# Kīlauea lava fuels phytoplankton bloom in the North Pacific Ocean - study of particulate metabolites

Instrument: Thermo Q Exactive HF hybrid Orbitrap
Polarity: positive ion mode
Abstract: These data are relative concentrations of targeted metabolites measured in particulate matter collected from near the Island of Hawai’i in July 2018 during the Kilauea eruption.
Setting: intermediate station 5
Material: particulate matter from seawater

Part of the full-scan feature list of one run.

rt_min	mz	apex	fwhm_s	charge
6.99	338.0906	4.5e4	17	-
6.99	373.1278	4.0e4	23	-
6.99	320.0572	3.6e4	9	-
6.99	290.9635	3.4e4	55	-
6.99	603.2564	3.2e4	2	-
7.00	637.3078	9.1e4	2	1
7.00	188.5634	2.2e5	2	-
7.00	99.0141	4.1e4	3	-
7.01	513.3250	7.2e5	3	1
7.01	156.9907	2.2e5	4	-
7.01	180.5747	4.3e4	6	-
7.01	181.0717	4.0e4	30	-
7.01	169.0458	3.9e4	96	-
7.01	222.6041	6.0e4	26	-
7.01	141.9835	4.4e4	3	-
7.03	246.1701	6.1e4	2	-
7.03	94.5460	3.4e5	33	-
7.03	214.9862	4.4e4	6	-
7.03	115.5574	4.1e4	4	-
7.03	193.0627	3.8e4	36	-
7.04	149.0234	2.5e5	3	-
7.04	155.9935	2.1e5	505	-
7.04	111.0206	5.2e5	5	-
7.04	192.1383	8.1e4	5	-
7.04	241.1041	4.5e4	3	-
7.06	188.5634	2.1e5	3	-
7.06	98.9951	9.3e4	428	-
7.06	102.0424	4.9e4	12	-
7.07	261.1097	9.0e4	3	-
7.07	103.0344	3.3e4	8	-
7.07	149.0234	2.2e5	6	-
7.07	239.1278	8.4e4	3	-
7.07	102.0917	6.7e4	9	-
7.08	163.0754	8.5e4	4	-
7.08	214.9861	3.9e4	8	-
7.09	246.2428	1.2e5	6	-
7.09	168.0099	7.0e4	386	-
7.09	193.9737	3.5e4	56	-
7.09	156.9907	2.2e5	5	-
7.09	188.5634	2.1e5	3	-
7.09	219.1430	1.6e5	3	1
7.09	151.0052	3.8e4	31	-
7.09	99.0141	3.5e4	5	-
7.10	195.9935	1.5e5	555	-
7.10	141.9835	4.9e4	7	-
7.11	456.2746	9.4e4	3	1
7.11	111.5220	4.7e4	5	-
7.11	200.0328	4.3e4	76	-
7.11	197.0198	3.4e4	2	-
7.12	181.0477	1.1e5	6	-
7.13	156.9906	2.1e5	4	-
7.13	229.1435	4.2e4	3	-
7.14	188.5634	2.1e5	2	-
7.14	153.0110	5.4e4	246	-
7.15	148.1059	1.0e5	3	-
7.15	223.1379	6.6e4	3	-
7.15	99.0141	4.3e4	3	-
7.15	158.0029	5.3e5	11	-
7.15	111.0206	5.2e5	6	-
7.16	125.0381	2.7e5	77	-
7.16	102.0916	6.5e4	2	-
7.17	199.9879	8.8e5	50	-
7.17	141.9834	4.1e4	6	-
7.17	209.0767	7.3e4	24	-
7.17	331.1938	3.4e4	2	-
7.18	146.5187	3.8e4	13	-
7.19	315.1580	4.4e4	2	-
7.19	125.0454	4.1e4	11	-
7.19	156.9906	2.2e5	3	-
7.19	101.7687	3.6e4	10	-
7.19	102.3008	3.3e4	12	-
7.20	94.5472	1.9e5	150	-
7.21	111.0206	5.4e5	2	-
7.21	557.3511	3.1e5	3	1
7.21	659.2897	8.5e4	2	1
7.21	102.0272	5.9e4	2	-
7.21	102.0425	5.3e4	11	-
7.21	358.6442	3.9e4	2	-
7.21	124.0446	6.9e4	2	-
7.22	188.5634	2.0e5	6	-
7.22	111.5221	5.3e4	8	-
7.23	149.0234	2.3e5	7	-
7.24	212.1645	1.7e5	3	1
7.24	230.1751	1.4e5	2	-
7.24	217.1434	4.9e4	3	-
7.24	141.9833	4.7e4	2	-
7.24	169.0753	3.4e4	2	-
7.24	158.1539	1.6e5	11	-
7.24	183.9885	5.3e4	11	-
7.24	197.0200	4.4e4	4	-
7.25	337.1434	4.4e4	2	-
7.26	141.0064	7.1e4	87	-
7.26	124.0413	2.2e5	7	-
7.26	117.0281	4.3e4	14	-
7.26	209.0597	4.3e4	3	-
7.26	141.9831	3.7e4	2	-
7.27	166.0645	2.3e5	316	-
7.27	188.5634	2.0e5	3	-
7.27	102.0425	5.6e4	12	-
7.27	172.0378	4.3e4	8	-
